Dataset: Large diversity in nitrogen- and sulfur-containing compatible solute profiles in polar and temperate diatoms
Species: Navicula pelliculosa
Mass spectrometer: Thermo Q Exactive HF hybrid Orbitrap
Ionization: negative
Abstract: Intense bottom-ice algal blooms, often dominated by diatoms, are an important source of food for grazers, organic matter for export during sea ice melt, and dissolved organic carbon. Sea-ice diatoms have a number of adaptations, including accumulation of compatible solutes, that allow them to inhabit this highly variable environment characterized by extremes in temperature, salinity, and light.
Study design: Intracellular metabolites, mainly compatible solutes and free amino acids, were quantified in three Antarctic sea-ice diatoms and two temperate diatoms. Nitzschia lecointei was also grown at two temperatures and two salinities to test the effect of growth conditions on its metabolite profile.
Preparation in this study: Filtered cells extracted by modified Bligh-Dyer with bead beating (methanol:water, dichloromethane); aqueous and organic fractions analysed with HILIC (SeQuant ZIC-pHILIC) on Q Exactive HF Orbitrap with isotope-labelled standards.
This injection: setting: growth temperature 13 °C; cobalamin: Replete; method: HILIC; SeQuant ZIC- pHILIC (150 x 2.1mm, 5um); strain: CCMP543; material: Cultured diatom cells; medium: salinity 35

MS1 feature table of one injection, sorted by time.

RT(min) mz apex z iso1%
18.48 149.046 4.1e5 - -
18.48 150.030 2.4e5 - -
18.48 113.035 2.2e5 - -
18.48 108.056 2.0e5 - -
18.48 120.019 1.5e5 - -
18.48 60.974 1.4e5 - -
18.48 146.054 1.4e5 - -
18.50 191.093 1.3e5 - -
18.50 183.067 1.2e5 - -
18.50 225.089 1.2e5 - -
18.50 117.019 1.2e5 - -
18.51 61.027 3.4e5 - -
18.53 98.955 1.6e5 - -
18.56 138.030 1.9e5 - -
18.56 123.901 1.4e5 - -
18.56 101.060 1.4e5 - -
18.57 143.107 1.5e5 - -
18.59 134.071 1.7e5 - -
18.59 132.085 1.4e5 - -
18.59 171.012 1.0e5 - -
18.60 60.869 6.0e5 - -
18.60 400.998 1.5e5 - -
18.60 88.003 1.4e5 - -
18.60 110.024 1.3e5 - -
18.60 407.145 1.2e5 - -
18.62 61.002 4.9e5 - -
18.62 227.498 1.8e5 - -
18.62 138.019 1.1e5 - -
18.63 229.062 3.8e5 - -
18.63 71.013 1.2e5 - -
18.65 178.059 3.8e5 - -
18.65 156.077 3.1e5 - -
18.65 60.957 3.0e5 - -
18.65 60.979 2.7e5 - -
18.65 172.957 2.3e5 - -
18.66 198.954 1.3e5 - -
18.66 89.013 1.3e5 - -
18.66 100.039 1.0e5 - -
18.68 174.107 6.5e5 - -
18.68 369.198 3.7e5 - -
18.68 385.164 1.2e5 - -
18.69 347.217 1.7e5 - -
18.71 195.086 6.8e5 - -
18.74 61.005 2.7e5 - -
18.74 295.034 2.6e5 - -
18.74 391.181 2.2e5 - -
18.74 112.039 1.3e5 - -
18.74 137.940 9.6e4 - -
18.77 235.079 3.3e5 - -
18.77 61.004 2.7e5 - -
18.77 61.017 2.1e5 - -
18.77 216.089 1.5e5 - -
18.77 174.101 1.4e5 - -
18.77 110.043 1.4e5 - -
18.77 150.030 1.2e5 - -
18.77 117.018 1.2e5 - -
18.79 335.027 2.5e5 - -
18.79 112.984 1.4e5 - -
18.80 91.021 1.4e5 - -
18.82 84.008 1.4e5 - -
18.82 139.050 1.1e5 - -
18.82 113.023 1.0e5 - -
18.83 293.054 1.9e5 - -
18.85 98.955 2.0e5 - -
18.86 174.067 1.3e5 - -
18.88 407.146 1.8e5 - -
18.88 60.980 1.8e5 - -
18.89 60.957 2.7e5 - -
18.89 166.054 1.5e5 - -
18.91 60.869 7.1e5 - -
18.91 61.998 2.0e5 - -
18.91 74.993 8.7e4 - -
18.92 301.051 1.7e5 - -
18.92 171.012 1.1e5 - -
18.92 138.019 9.2e4 - -
18.94 123.901 1.3e5 - -
18.96 98.024 6.9e5 - -
18.96 65.997 6.6e5 - -
18.96 150.066 6.5e5 - -
18.96 93.008 6.1e5 - -
18.96 159.067 5.9e5 - -
18.96 110.035 5.8e5 - -
18.96 108.019 5.7e5 - -
18.96 133.051 5.7e5 - -
18.96 99.019 5.6e5 - -
18.96 175.062 5.2e5 - -
18.96 124.051 5.1e5 - -
18.96 121.040 4.6e5 - -
18.96 97.040 4.4e5 - -
18.96 189.078 4.3e5 - -
18.96 187.062 4.2e5 - -
18.96 149.046 4.2e5 - -
18.96 111.055 4.2e5 - -
18.96 119.024 4.2e5 - -
18.96 160.051 3.8e5 - -
18.96 116.024 3.8e5 - -
18.96 161.046 3.7e5 - -
18.96 146.072 3.5e5 - -
18.96 146.035 3.1e5 - -
18.96 166.061 3.1e5 - -
18.96 164.046 2.8e5 - -
18.96 135.055 2.7e5 - -
18.96 133.040 2.6e5 - -
18.96 198.078 2.5e5 - -
18.96 140.046 2.4e5 - -
18.96 138.030 2.4e5 - -
18.96 113.035 2.1e5 - -
18.96 117.019 2.1e5 - -
18.96 200.094 2.0e5 - -
18.96 108.056 2.0e5 - -
18.96 165.077 1.8e5 - -
18.96 164.082 1.8e5 - -
18.96 112.039 1.7e5 - -
18.96 134.071 1.6e5 - -
18.96 72.992 1.4e5 - -
18.96 184.062 1.3e5 - -
18.96 225.089 1.2e5 - -
18.96 115.003 8.0e4 - -
18.97 216.089 2.3e5 - -
18.97 96.056 2.0e5 - -
18.97 64.000 1.9e5 - -
18.97 201.078 1.8e5 - -
18.97 95.979 1.4e5 - -
18.97 101.060 1.1e5 - -
18.99 141.001 1.1e5 - -
19.02 60.967 1.9e5 - -
19.03 61.017 2.9e5 - -
19.03 206.163 1.0e5 - -
19.05 60.957 2.9e5 - -
19.05 73.028 1.5e5 - -
19.06 61.027 3.3e5 - -
19.06 61.005 2.4e5 - -
19.06 61.011 1.5e5 - -
19.06 91.021 1.3e5 - -
19.06 85.028 1.2e5 - -
19.08 60.979 2.5e5 - -
19.08 110.024 1.2e5 - -
19.08 296.883 1.1e5 - -
19.08 105.935 9.5e4 - -
19.09 120.056 6.9e5 - -
19.09 113.035 1.8e5 - -
19.09 188.057 1.5e5 - -
19.09 108.039 9.5e4 - -
19.11 107.024 5.8e5 - -
19.11 61.027 3.0e5 - -
19.11 94.029 2.3e5 - -
19.11 76.003 2.1e5 - -
19.11 67.029 2.0e5 - -
19.11 198.078 1.9e5 - -
19.11 100.039 1.8e5 - -
19.11 72.992 1.3e5 - -
19.13 110.035 4.3e5 - -
19.13 84.008 2.3e5 - -
19.13 173.083 2.1e5 - -
19.13 123.019 1.8e5 - -
19.13 134.071 1.7e5 - -
19.13 135.030 1.5e5 - -
19.13 184.062 1.4e5 - -
19.13 204.089 1.2e5 - -
19.14 157.123 2.0e5 - -
19.14 214.081 2.0e5 - -
19.14 96.056 1.4e5 - -
19.14 249.970 1.3e5 - -
19.14 164.082 1.1e5 - -
19.14 133.059 9.9e4 - -
19.17 60.869 6.1e5 - -
19.17 206.163 1.2e5 - -
19.17 94.992 1.2e5 - -
19.19 128.034 1.9e5 - -
19.20 114.935 2.0e5 - -
19.20 210.059 1.8e5 - -
19.20 112.984 1.4e5 - -
19.23 123.901 1.0e5 - -
19.25 150.030 1.7e5 - -
19.28 72.992 1.5e5 - -
19.28 205.073 1.4e5 - -
19.28 165.077 1.3e5 - -
19.30 61.027 3.5e5 - -
19.30 91.021 1.4e5 - -
19.30 123.019 1.3e5 - -
19.30 183.067 9.9e4 - -
19.30 185.083 8.5e4 - -
19.31 80.011 1.6e5 - -
19.31 108.056 1.2e5 - -
19.31 255.901 9.9e4 - -
19.33 193.073 1.0e5 - -
19.34 237.125 9.0e4 - -
19.36 84.019 1.1e5 - -
19.39 99.008 9.2e4 - -
19.40 69.008 2.0e5 - -
19.40 60.974 1.6e5 - -
19.40 166.957 1.5e5 - -
19.42 67.029 1.6e5 - -
19.42 110.024 1.2e5 - -
19.42 105.935 1.0e5 - -
19.43 227.498 2.3e5 - -
19.43 224.906 1.5e5 - -
19.45 90.009 3.3e5 - -
19.45 143.107 1.8e5 - -
19.45 138.030 1.6e5 - -
19.45 142.040 1.5e5 - -
19.45 96.056 1.4e5 - -
19.47 60.978 2.3e5 - -
19.47 123.019 1.5e5 - -
19.47 193.073 1.5e5 - -
19.47 108.039 1.2e5 - -
19.47 191.057 9.9e4 - -
19.50 60.957 3.0e5 - -
19.50 71.013 1.9e5 - -
19.51 107.037 1.4e5 - -
19.54 112.039 1.6e5 - -
19.56 60.979 3.2e5 - -
19.57 108.056 1.6e5 - -
19.57 166.054 1.4e5 - -
19.57 98.035 1.1e5 - -
19.59 90.009 7.3e5 - -
19.59 118.040 7.3e5 - -
19.59 133.051 6.5e5 - -
19.59 93.008 5.0e5 - -
19.59 89.013 3.8e5 - -
19.59 116.024 3.7e5 - -
19.59 133.040 3.5e5 - -
19.59 201.078 3.3e5 - -
19.59 210.078 2.2e5 - -
19.59 161.083 2.1e5 - -
19.59 174.067 2.1e5 - -
19.59 216.089 2.1e5 - -
19.59 69.008 1.5e5 - -
19.59 110.043 1.5e5 - -
19.59 188.057 1.4e5 - -
19.59 204.089 1.3e5 - -
19.59 117.019 1.3e5 - -
19.59 205.073 9.9e4 - -
19.61 88.003 1.5e5 - -
19.61 322.863 1.2e5 - -
19.62 190.073 2.7e5 - -
19.62 285.879 2.2e5 - -
19.62 84.008 1.7e5 - -
19.62 139.050 1.3e5 - -
19.62 171.012 1.2e5 - -
19.62 295.034 1.1e5 - -
19.62 138.019 9.1e4 - -
19.64 60.947 4.2e5 - -
19.64 61.036 3.5e5 - -
19.64 61.004 3.1e5 - -
19.64 60.967 1.7e5 - -
19.64 74.993 1.2e5 - -
19.67 60.869 6.5e5 - -
19.67 227.497 2.0e5 - -
19.67 232.896 2.0e5 - -
19.67 71.013 1.3e5 - -
19.68 108.039 1.4e5 - -
19.70 288.887 1.8e5 - -
19.72 118.941 4.0e5 - -
19.72 61.027 3.0e5 - -
19.72 80.011 2.1e5 - -
19.73 61.004 3.2e5 - -
19.73 258.882 2.1e5 - -
19.75 95.979 1.8e5 - -
19.76 227.500 2.1e5 - -
19.76 112.039 1.1e5 - -
19.78 93.033 2.8e5 - -
19.79 216.089 2.4e5 - -
19.79 110.024 1.3e5 - -
19.79 362.855 1.3e5 - -
19.79 120.019 1.2e5 - -
19.79 179.057 1.0e5 - -
19.79 255.100 8.8e4 - -
19.81 100.039 1.3e5 - -
19.83 101.060 1.2e5 - -
19.83 141.030 9.2e4 - -
19.86 73.028 1.9e5 - -
19.86 87.044 1.6e5 - -
19.86 91.021 1.4e5 - -
19.87 140.046 3.2e5 - -
19.87 67.029 2.4e5 - -
19.87 150.030 2.4e5 - -
19.87 76.987 1.8e5 - -
19.87 174.067 1.8e5 - -
19.87 84.019 1.6e5 - -
19.87 117.018 1.4e5 - -
19.87 135.030 1.4e5 - -
19.87 337.906 1.2e5 - -
19.90 72.992 1.6e5 - -
19.90 134.071 1.2e5 - -
19.90 111.008 9.5e4 - -
19.92 60.967 2.3e5 - -
19.92 201.078 1.6e5 - -
19.94 108.056 1.7e5 - -
19.94 165.041 1.3e5 - -
19.94 324.854 9.1e4 - -
19.95 235.079 1.1e5 - -
19.95 112.998 9.3e4 - -
19.95 149.008 9.1e4 - -
19.97 157.012 1.2e5 - -
19.98 61.004 2.6e5 - -
19.98 296.883 2.1e5 - -
19.98 228.089 1.9e5 - -
19.98 171.012 1.3e5 - -
20.00 172.957 1.8e5 - -
20.00 129.091 1.5e5 - -
20.00 64.000 1.3e5 - -
20.01 94.992 1.4e5 - -
20.01 166.957 1.0e5 - -
20.03 227.497 2.3e5 - -
20.03 141.001 1.4e5 - -
20.05 99.008 1.1e5 - -
20.06 112.039 1.8e5 - -
20.06 134.071 1.5e5 - -
20.06 225.089 1.3e5 - -
20.06 138.019 1.2e5 - -
20.08 90.009 5.5e5 - -
20.08 147.067 4.3e5 - -
20.08 232.896 1.8e5 - -
20.08 98.035 1.7e5 - -
20.08 191.057 1.5e5 - -
20.08 184.062 1.4e5 - -
20.08 179.057 1.3e5 - -
20.08 183.067 1.2e5 - -
20.09 60.869 6.9e5 - -
20.09 61.004 2.2e5 - -
20.11 76.987 1.0e5 - -
20.12 99.019 3.8e5 - -
20.12 111.055 3.6e5 - -
20.12 224.906 2.6e5 - -
20.12 61.027 2.2e5 - -
20.12 84.019 1.9e5 - -
20.12 166.054 1.5e5 - -
20.12 178.061 1.5e5 - -
20.12 100.039 1.4e5 - -
20.12 115.014 9.6e4 - -
20.14 82.040 4.6e5 - -
20.14 162.067 4.1e5 - -
20.14 97.040 3.1e5 - -
20.14 192.910 2.9e5 - -
20.14 172.062 2.4e5 - -
20.14 69.008 2.1e5 - -
20.14 138.030 2.1e5 - -
20.14 164.046 2.0e5 - -
20.14 110.043 1.6e5 - -
20.14 156.056 1.4e5 - -
20.14 133.059 1.3e5 - -
20.14 210.078 1.2e5 - -
20.14 92.032 9.5e4 - -
20.15 89.013 1.9e5 - -
20.15 127.050 1.9e5 - -
20.15 193.073 1.4e5 - -
20.15 112.984 1.4e5 - -
20.15 180.077 1.4e5 - -
20.15 135.030 1.3e5 - -
20.15 202.919 1.2e5 - -
20.15 115.029 9.0e4 - -
20.17 114.055 3.3e5 - -
20.17 148.952 1.0e5 - -
20.19 73.028 1.7e5 - -
20.19 72.992 1.4e5 - -
20.19 100.003 1.3e5 - -
20.20 84.008 1.7e5 - -
20.20 294.904 1.3e5 - -
20.22 227.501 2.0e5 - -
20.22 255.901 1.7e5 - -
20.25 191.093 1.4e5 - -
20.25 98.955 1.2e5 - -
20.27 60.869 7.4e5 - -
20.27 60.967 2.2e5 - -
20.28 123.901 1.1e5 - -
20.28 157.012 9.7e4 - -
20.30 61.009 2.0e5 - -
20.30 85.028 8.5e4 - -
20.31 101.060 1.3e5 - -
20.33 60.973 1.5e5 - -
20.33 95.979 1.3e5 - -
20.34 74.993 1.4e5 - -
20.36 60.979 2.6e5 - -
20.36 80.011 1.4e5 - -
20.38 164.939 2.4e5 - -
20.38 64.000 1.7e5 - -
20.38 101.035 1.3e5 - -
20.39 60.869 6.4e5 - -
20.39 141.001 1.5e5 - -
20.39 394.852 1.2e5 - -
20.41 152.917 2.3e5 - -
20.41 114.935 1.1e5 - -
20.42 115.003 1.1e5 - -
20.44 123.019 2.6e5 - -
20.44 72.008 2.3e5 - -
20.44 165.078 1.9e5 - -
20.44 98.035 1.9e5 - -
20.44 119.060 1.7e5 - -
20.44 108.039 1.6e5 - -
20.44 104.024 1.4e5 - -
20.44 88.003 1.4e5 - -
20.44 308.884 1.2e5 - -
20.45 227.497 2.3e5 - -
20.47 158.934 2.4e5 - -
20.47 89.023 1.5e5 - -
20.49 60.975 1.6e5 - -
20.50 72.992 1.8e5 - -
20.50 388.834 1.6e5 - -
20.50 105.935 9.0e4 - -
